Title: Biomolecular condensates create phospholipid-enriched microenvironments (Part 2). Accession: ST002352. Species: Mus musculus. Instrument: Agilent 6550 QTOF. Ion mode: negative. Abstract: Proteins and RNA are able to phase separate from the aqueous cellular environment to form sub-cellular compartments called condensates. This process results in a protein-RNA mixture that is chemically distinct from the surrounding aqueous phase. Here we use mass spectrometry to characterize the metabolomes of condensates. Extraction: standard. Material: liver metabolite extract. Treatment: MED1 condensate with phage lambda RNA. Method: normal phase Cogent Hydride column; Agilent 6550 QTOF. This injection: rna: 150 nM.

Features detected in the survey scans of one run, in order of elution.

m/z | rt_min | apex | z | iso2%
666.028 | 0.99 | 1.2e4 | - | -
776.029 | 0.99 | 1.2e4 | - | -
600.022 | 0.99 | 1.2e4 | - | -
694.028 | 0.99 | 1.2e4 | - | -
352.995 | 1.01 | 3.1e4 | - | -
176.999 | 1.01 | 3.0e4 | - | -
385.002 | 1.01 | 2.8e4 | - | -
777.372 | 1.01 | 2.7e4 | - | -
367.005 | 1.01 | 2.6e4 | - | -
201.040 | 1.01 | 2.2e4 | - | -
431.010 | 1.01 | 2.0e4 | - | -
211.028 | 1.01 | 1.9e4 | - | -
567.298 | 1.01 | 1.9e4 | - | -
397.005 | 1.01 | 1.8e4 | - | -
213.043 | 1.01 | 1.8e4 | - | -
537.014 | 1.01 | 1.8e4 | - | -
429.008 | 1.01 | 1.7e4 | - | -
529.012 | 1.01 | 1.7e4 | - | -
387.007 | 1.01 | 1.6e4 | - | -
601.018 | 1.01 | 1.6e4 | - | -
623.015 | 1.01 | 1.6e4 | - | -
225.003 | 1.01 | 1.6e4 | - | -
739.026 | 1.01 | 1.6e4 | - | -
575.018 | 1.01 | 1.6e4 | - | -
565.016 | 1.01 | 1.6e4 | - | -
461.012 | 1.01 | 1.6e4 | - | -
379.008 | 1.01 | 1.6e4 | - | -
275.001 | 1.01 | 1.6e4 | - | -
585.012 | 1.01 | 1.6e4 | - | -
647.020 | 1.01 | 1.6e4 | - | -
609.018 | 1.01 | 1.5e4 | - | -
789.031 | 1.01 | 1.5e4 | - | -
401.009 | 1.01 | 1.5e4 | - | -
571.017 | 1.01 | 1.5e4 | - | -
589.019 | 1.01 | 1.5e4 | - | -
411.012 | 1.01 | 1.4e4 | - | -
443.012 | 1.01 | 1.4e4 | - | -
439.010 | 1.01 | 1.4e4 | - | -
351.007 | 1.01 | 1.4e4 | - | -
676.029 | 1.01 | 1.4e4 | - | -
735.025 | 1.01 | 1.4e4 | - | -
489.012 | 1.01 | 1.4e4 | - | -
859.034 | 1.01 | 1.4e4 | - | -
507.016 | 1.01 | 1.4e4 | - | -
365.006 | 1.01 | 1.4e4 | - | -
747.027 | 1.01 | 1.4e4 | - | -
638.025 | 1.01 | 1.4e4 | - | -
325.002 | 1.01 | 1.4e4 | - | -
794.033 | 1.01 | 1.3e4 | - | -
752.031 | 1.01 | 1.3e4 | - | -
762.029 | 1.01 | 1.3e4 | - | -
310.002 | 1.01 | 1.3e4 | - | -
845.032 | 1.01 | 1.3e4 | - | -
425.012 | 1.01 | 1.3e4 | - | -
397.071 | 1.03 | 3.9e4 | - | -
270.984 | 1.03 | 3.3e4 | - | -
241.073 | 1.03 | 3.0e4 | - | -
317.009 | 1.03 | 2.5e4 | - | -
165.020 | 1.03 | 2.5e4 | - | -
356.172 | 1.03 | 2.2e4 | - | -
297.004 | 1.03 | 1.8e4 | - | -
658.038 | 1.03 | 1.7e4 | - | -
483.151 | 1.03 | 1.7e4 | - | -
292.009 | 1.03 | 1.5e4 | - | -
312.009 | 1.03 | 1.4e4 | - | -
499.102 | 1.03 | 1.4e4 | - | -
539.016 | 1.03 | 1.4e4 | - | -
374.010 | 1.03 | 1.3e4 | - | -
80.917 | 1.04 | 4.4e4 | - | -
78.919 | 1.04 | 3.6e4 | - | -
235.954 | 1.04 | 3.6e4 | - | -
157.955 | 1.04 | 3.0e4 | - | -
216.854 | 1.04 | 3.0e4 | - | -
154.064 | 1.04 | 2.3e4 | - | -
302.997 | 1.04 | 2.2e4 | - | -
255.089 | 1.04 | 2.1e4 | - | -
374.050 | 1.04 | 2.1e4 | - | -
690.016 | 1.04 | 1.9e4 | - | -
416.006 | 1.04 | 1.8e4 | - | -
443.920 | 1.04 | 1.8e4 | - | -
656.034 | 1.04 | 1.7e4 | - | -
662.034 | 1.04 | 1.5e4 | - | -
117.929 | 1.06 | 4.6e4 | - | -
361.996 | 1.06 | 4.4e4 | - | -
405.018 | 1.06 | 3.9e4 | 1 | -
292.892 | 1.06 | 3.8e4 | - | -
100.934 | 1.06 | 3.5e4 | - | -
653.300 | 1.06 | 2.9e4 | - | -
234.995 | 1.06 | 2.4e4 | - | -
607.131 | 1.06 | 2.4e4 | - | -
349.097 | 1.06 | 2.4e4 | - | -
142.994 | 1.06 | 2.0e4 | - | -
114.934 | 1.06 | 1.9e4 | - | -
199.026 | 1.06 | 1.9e4 | - | -
389.012 | 1.06 | 1.9e4 | - | -
195.906 | 1.06 | 1.6e4 | - | -
513.166 | 1.06 | 1.5e4 | - | -
195.994 | 1.06 | 1.5e4 | - | -
322.033 | 1.06 | 1.3e4 | - | -
313.002 | 1.06 | 1.3e4 | - | -
571.253 | 1.06 | 1.2e4 | - | -
515.195 | 1.08 | 4.1e4 | - | -
288.930 | 1.08 | 3.8e4 | - | -
140.986 | 1.08 | 3.7e4 | - | -
329.037 | 1.08 | 3.0e4 | - | -
363.181 | 1.08 | 2.9e4 | - | -
132.923 | 1.08 | 2.9e4 | - | -
324.008 | 1.08 | 2.7e4 | - | -
309.103 | 1.08 | 2.6e4 | - | -
696.024 | 1.08 | 2.4e4 | - | -
231.995 | 1.08 | 2.2e4 | - | -
632.091 | 1.08 | 2.1e4 | - | -
455.159 | 1.08 | 1.9e4 | - | -
529.213 | 1.08 | 1.9e4 | - | -
232.983 | 1.08 | 1.8e4 | - | -
334.063 | 1.08 | 1.7e4 | - | -
200.004 | 1.08 | 1.7e4 | - | -
487.163 | 1.08 | 1.7e4 | - | -
674.031 | 1.08 | 1.6e4 | - | -
682.027 | 1.08 | 1.4e4 | - | -
329.033 | 1.09 | 2.5e4 | - | -
857.269 | 1.09 | 2.1e4 | - | -
202.998 | 1.09 | 2.0e4 | - | -
698.017 | 1.09 | 1.9e4 | - | -
235.998 | 1.09 | 1.4e4 | - | -
94.995 | 1.11 | 3.7e4 | - | -
828.317 | 1.11 | 2.7e4 | - | -
161.011 | 1.11 | 1.8e4 | - | -
339.011 | 1.11 | 1.5e4 | - | -
262.996 | 1.11 | 1.4e4 | - | -
645.084 | 1.11 | 1.2e4 | - | -
216.985 | 1.13 | 1.5e4 | - | -
516.018 | 1.13 | 1.3e4 | - | -
89.025 | 1.14 | 3.6e4 | - | -
313.065 | 1.14 | 2.1e4 | - | -
871.033 | 1.14 | 1.3e4 | - | -
395.000 | 1.14 | 1.3e4 | - | -
463.097 | 1.16 | 2.3e4 | - | -
135.971 | 1.16 | 2.3e4 | - | -
348.016 | 1.16 | 2.2e4 | - | -
817.501 | 1.16 | 1.9e4 | - | -
649.069 | 1.16 | 1.6e4 | - | -
229.001 | 1.16 | 1.4e4 | - | -
535.015 | 1.16 | 1.4e4 | - | -
254.007 | 1.16 | 1.3e4 | - | -
867.033 | 1.16 | 1.3e4 | - | -
200.991 | 1.18 | 3.7e4 | - | -
508.046 | 1.18 | 2.1e4 | - | -
433.068 | 1.18 | 2.0e4 | - | -
419.078 | 1.18 | 1.8e4 | - | -
819.515 | 1.18 | 1.6e4 | - | -
779.027 | 1.18 | 1.4e4 | - | -
634.044 | 1.18 | 1.3e4 | - | -
194.012 | 1.18 | 1.3e4 | - | -
857.033 | 1.18 | 1.3e4 | - | -
268.012 | 1.18 | 1.2e4 | - | -
422.229 | 1.19 | 3.8e4 | - | -
122.976 | 1.19 | 2.4e4 | - | -
437.008 | 1.19 | 1.5e4 | - | -
797.030 | 1.19 | 1.4e4 | - | -
891.034 | 1.19 | 1.3e4 | - | -
897.036 | 1.19 | 1.2e4 | - | -
945.036 | 1.19 | 1.2e4 | - | -
905.037 | 1.19 | 1.2e4 | - | -
435.083 | 1.21 | 4.1e4 | - | -
790.379 | 1.21 | 3.1e4 | 1 | -
173.057 | 1.21 | 2.7e4 | - | -
234.005 | 1.21 | 2.0e4 | - | -
302.017 | 1.21 | 1.9e4 | - | -
373.083 | 1.21 | 1.8e4 | - | -
391.093 | 1.21 | 1.7e4 | - | -
270.002 | 1.21 | 1.7e4 | - | -
268.995 | 1.21 | 1.6e4 | - | -
693.023 | 1.21 | 1.5e4 | - | -
799.130 | 1.21 | 1.5e4 | - | -
353.009 | 1.21 | 1.5e4 | - | -
487.237 | 1.21 | 1.4e4 | - | -
635.023 | 1.21 | 1.4e4 | - | -
865.033 | 1.21 | 1.3e4 | - | -
773.027 | 1.21 | 1.3e4 | - | -
845.029 | 1.21 | 1.3e4 | - | -
831.030 | 1.21 | 1.3e4 | - | -
835.032 | 1.21 | 1.3e4 | - | -
360.002 | 1.21 | 1.3e4 | - | -
879.033 | 1.21 | 1.3e4 | - | -
863.030 | 1.21 | 1.2e4 | - | -
431.088 | 1.23 | 2.9e4 | - | -
416.088 | 1.23 | 2.4e4 | - | -
126.905 | 1.23 | 2.1e4 | - | -
351.012 | 1.23 | 1.8e4 | - | -
841.032 | 1.23 | 1.5e4 | - | -
340.043 | 1.23 | 1.5e4 | - | -
833.029 | 1.23 | 1.5e4 | - | -
515.019 | 1.23 | 1.3e4 | - | -
825.029 | 1.23 | 1.3e4 | - | -
823.032 | 1.23 | 1.3e4 | - | -
885.034 | 1.23 | 1.2e4 | - | -
881.033 | 1.23 | 1.2e4 | - | -
466.015 | 1.23 | 1.2e4 | - | -
612.023 | 1.23 | 1.2e4 | - | -
925.035 | 1.23 | 1.2e4 | - | -
317.038 | 1.24 | 3.5e4 | - | -
328.169 | 1.24 | 3.1e4 | - | -
375.984 | 1.24 | 2.0e4 | - | -
661.025 | 1.24 | 1.5e4 | - | -
365.246 | 1.24 | 1.5e4 | - | -
903.038 | 1.24 | 1.3e4 | - | -
901.033 | 1.24 | 1.2e4 | - | -
889.034 | 1.24 | 1.2e4 | - | -
861.033 | 1.24 | 1.2e4 | - | -
895.033 | 1.24 | 1.2e4 | - | -
909.035 | 1.24 | 1.2e4 | - | -
500.015 | 1.24 | 1.2e4 | - | -
849.032 | 1.24 | 1.2e4 | - | -
375.007 | 1.24 | 1.2e4 | - | -
917.038 | 1.24 | 1.2e4 | - | -
692.339 | 1.26 | 2.8e4 | - | -
599.551 | 1.26 | 2.2e4 | - | -
641.599 | 1.26 | 1.9e4 | - | -
330.162 | 1.26 | 1.9e4 | - | -
669.629 | 1.26 | 1.9e4 | - | -
655.613 | 1.26 | 1.7e4 | - | -
467.012 | 1.26 | 1.6e4 | - | -
617.016 | 1.26 | 1.6e4 | - | -
138.892 | 1.26 | 1.5e4 | - | -
771.029 | 1.26 | 1.4e4 | - | -
851.031 | 1.26 | 1.4e4 | - | -
653.022 | 1.26 | 1.4e4 | - | -
807.030 | 1.26 | 1.4e4 | - | -
222.985 | 1.26 | 1.3e4 | - | -
811.029 | 1.26 | 1.3e4 | - | -
853.033 | 1.26 | 1.3e4 | - | -
875.034 | 1.26 | 1.3e4 | - | -
927.034 | 1.26 | 1.2e4 | - | -
893.034 | 1.26 | 1.2e4 | - | -
935.310 | 1.28 | 4.7e4 | 1 | 49
742.332 | 1.28 | 3.9e4 | - | -
955.990 | 1.28 | 1.7e4 | - | -
394.998 | 1.28 | 1.5e4 | - | -
272.002 | 1.28 | 1.4e4 | - | -
218.007 | 1.28 | 1.3e4 | - | -
907.034 | 1.28 | 1.3e4 | - | -
309.000 | 1.29 | 3.4e4 | - | -
730.293 | 1.29 | 2.8e4 | - | -
660.236 | 1.29 | 2.6e4 | - | -
580.215 | 1.29 | 2.3e4 | - | -
242.991 | 1.29 | 2.3e4 | - | -
746.287 | 1.29 | 2.0e4 | - | -
758.324 | 1.29 | 1.9e4 | - | -
718.258 | 1.29 | 1.9e4 | - | -
931.036 | 1.29 | 1.7e4 | - | -
663.021 | 1.29 | 1.6e4 | - | -
719.023 | 1.29 | 1.6e4 | - | -
913.036 | 1.29 | 1.5e4 | 1 | 101
371.007 | 1.29 | 1.4e4 | - | -
471.004 | 1.29 | 1.3e4 | - | -
212.982 | 1.31 | 2.7e4 | - | -
702.263 | 1.31 | 2.6e4 | - | -
599.014 | 1.31 | 1.8e4 | - | -
292.988 | 1.31 | 1.7e4 | - | -
777.028 | 1.31 | 1.6e4 | - | -
529.012 | 1.31 | 1.6e4 | - | -
667.021 | 1.31 | 1.4e4 | - | -
323.002 | 1.31 | 1.4e4 | - | -
433.011 | 1.31 | 1.4e4 | - | -
421.002 | 1.31 | 1.3e4 | - | -
933.036 | 1.31 | 1.3e4 | - | -
413.007 | 1.31 | 1.1e4 | - | -
621.305 | 1.33 | 3.6e4 | - | -
495.303 | 1.33 | 3.4e4 | - | -
408.996 | 1.33 | 3.0e4 | - | -
405.010 | 1.33 | 2.4e4 | - | -
698.287 | 1.33 | 2.3e4 | - | -
407.008 | 1.33 | 2.2e4 | - | -
517.007 | 1.33 | 1.9e4 | - | -
509.004 | 1.33 | 1.6e4 | - | -
503.000 | 1.33 | 1.6e4 | - | -
262.995 | 1.33 | 1.5e4 | - | -
317.005 | 1.33 | 1.4e4 | - | -
434.014 | 1.33 | 1.2e4 | - | -
580.020 | 1.33 | 1.1e4 | - | -
129.019 | 1.34 | 4.7e4 | - | -
481.222 | 1.34 | 3.1e4 | - | -
452.999 | 1.34 | 2.0e4 | - | -
535.006 | 1.34 | 1.8e4 | - | -
280.989 | 1.34 | 1.8e4 | - | -
479.011 | 1.34 | 1.4e4 | - | -
507.014 | 1.34 | 1.4e4 | - | -
803.020 | 1.34 | 1.2e4 | - | -
595.449 | 1.36 | 4.6e4 | - | -
326.026 | 1.36 | 2.0e4 | - | -
485.002 | 1.36 | 2.0e4 | - | -
467.007 | 1.36 | 2.0e4 | - | -
307.004 | 1.36 | 1.5e4 | - | -
319.001 | 1.36 | 1.4e4 | - | -
501.443 | 1.38 | 2.8e4 | - | -
487.427 | 1.38 | 2.5e4 | - | -
262.017 | 1.38 | 2.5e4 | - | -
515.458 | 1.38 | 2.5e4 | - | -
529.474 | 1.38 | 2.4e4 | - | -
473.411 | 1.38 | 2.4e4 | - | -
543.489 | 1.38 | 2.3e4 | - | -
557.505 | 1.38 | 2.2e4 | - | -
571.520 | 1.38 | 2.2e4 | - | -
403.001 | 1.38 | 2.0e4 | - | -
275.023 | 1.38 | 1.9e4 | - | -
385.008 | 1.38 | 1.5e4 | - | -
289.004 | 1.38 | 1.5e4 | - | -
527.012 | 1.38 | 1.5e4 | - | -
348.005 | 1.38 | 1.3e4 | - | -
302.020 | 1.38 | 1.3e4 | - | -
447.009 | 1.38 | 1.3e4 | - | -
419.231 | 1.39 | 2.9e4 | - | -
317.045 | 1.39 | 2.4e4 | - | -
725.024 | 1.39 | 1.4e4 | - | -
521.012 | 1.39 | 1.3e4 | - | -
415.006 | 1.39 | 1.3e4 | - | -
598.021 | 1.39 | 1.3e4 | - | -
383.009 | 1.39 | 1.3e4 | - | -
425.009 | 1.39 | 1.2e4 | - | -
688.026 | 1.39 | 1.1e4 | - | -
390.241 | 1.41 | 3.9e4 | - | -
312.909 | 1.41 | 2.6e4 | - | -
426.216 | 1.41 | 2.5e4 | - | -
352.010 | 1.43 | 3.5e4 | - | -
171.010 | 1.43 | 1.2e4 | - | -
397.332 | 1.44 | 3.1e4 | - | -
391.256 | 1.44 | 3.1e4 | - | -
138.020 | 1.44 | 2.5e4 | - | -
370.998 | 1.44 | 1.7e4 | - | -
527.317 | 1.44 | 1.6e4 | - | -
325.001 | 1.44 | 1.5e4 | - | -
375.003 | 1.44 | 1.3e4 | - | -
785.030 | 1.44 | 1.2e4 | - | -
443.011 | 1.44 | 1.2e4 | - | -
372.304 | 1.46 | 4.6e4 | - | -
369.301 | 1.46 | 4.6e4 | - | -
355.285 | 1.46 | 4.3e4 | - | -
389.246 | 1.46 | 3.4e4 | - | -
535.247 | 1.46 | 3.2e4 | - | -
278.153 | 1.46 | 2.7e4 | - | -
367.244 | 1.46 | 2.5e4 | - | -
435.002 | 1.46 | 2.3e4 | - | -
330.004 | 1.46 | 1.6e4 | - | -
537.246 | 1.46 | 1.5e4 | - | -
434.014 | 1.46 | 1.3e4 | - | -
803.030 | 1.46 | 1.2e4 | - | -
851.028 | 1.46 | 1.1e4 | - | -
327.254 | 1.48 | 4.6e4 | - | -
244.989 | 1.48 | 4.4e4 | - | -
253.051 | 1.48 | 4.4e4 | - | -
345.148 | 1.48 | 4.1e4 | - | -
376.989 | 1.48 | 3.3e4 | - | -
213.056 | 1.48 | 2.3e4 | - | -
121.030 | 1.48 | 1.9e4 | - | -
571.512 | 1.48 | 1.9e4 | - | -
397.003 | 1.48 | 1.5e4 | - | -
321.002 | 1.48 | 1.3e4 | - | -
439.005 | 1.48 | 1.3e4 | - | -
384.014 | 1.48 | 1.2e4 | - | -
875.033 | 1.48 | 1.2e4 | - | -
392.006 | 1.48 | 1.2e4 | - | -
883.030 | 1.48 | 1.1e4 | - | -
269.140 | 1.49 | 4.6e4 | - | -
551.242 | 1.49 | 4.2e4 | - | -
285.207 | 1.49 | 3.2e4 | - | -
299.223 | 1.49 | 2.7e4 | - | -
599.547 | 1.49 | 2.0e4 | - | -
449.176 | 1.49 | 1.8e4 | - | -
553.241 | 1.49 | 1.8e4 | - | -
138.891 | 1.49 | 1.3e4 | - | -
301.041 | 1.49 | 1.3e4 | - | -
351.225 | 1.51 | 2.1e4 | - | -
271.192 | 1.51 | 2.1e4 | - | -
627.582 | 1.51 | 1.9e4 | - | -
257.176 | 1.51 | 1.7e4 | - | -
471.009 | 1.51 | 1.4e4 | - | -
389.006 | 1.51 | 1.3e4 | - | -
879.033 | 1.51 | 1.1e4 | - | -
218.965 | 1.52 | 2.6e4 | - | -
613.568 | 1.52 | 2.1e4 | - | -
525.025 | 1.52 | 2.0e4 | - | -
449.011 | 1.52 | 1.7e4 | - | -
393.988 | 1.52 | 1.6e4 | - | -
655.614 | 1.52 | 1.6e4 | - | -
365.010 | 1.52 | 1.6e4 | - | -
509.012 | 1.52 | 1.5e4 | - | -
270.005 | 1.52 | 1.4e4 | - | -
263.003 | 1.52 | 1.3e4 | - | -
457.010 | 1.52 | 1.3e4 | - | -
218.008 | 1.52 | 1.2e4 | - | -
220.986 | 1.52 | 1.1e4 | - | -
189.056 | 1.54 | 3.5e4 | - | -
375.982 | 1.54 | 2.5e4 | - | -
233.045 | 1.54 | 2.3e4 | - | -
435.083 | 1.54 | 2.2e4 | - | -
235.999 | 1.54 | 2.1e4 | - | -
353.001 | 1.54 | 2.0e4 | - | -
585.536 | 1.54 | 2.0e4 | - | -
405.290 | 1.54 | 1.7e4 | - | -
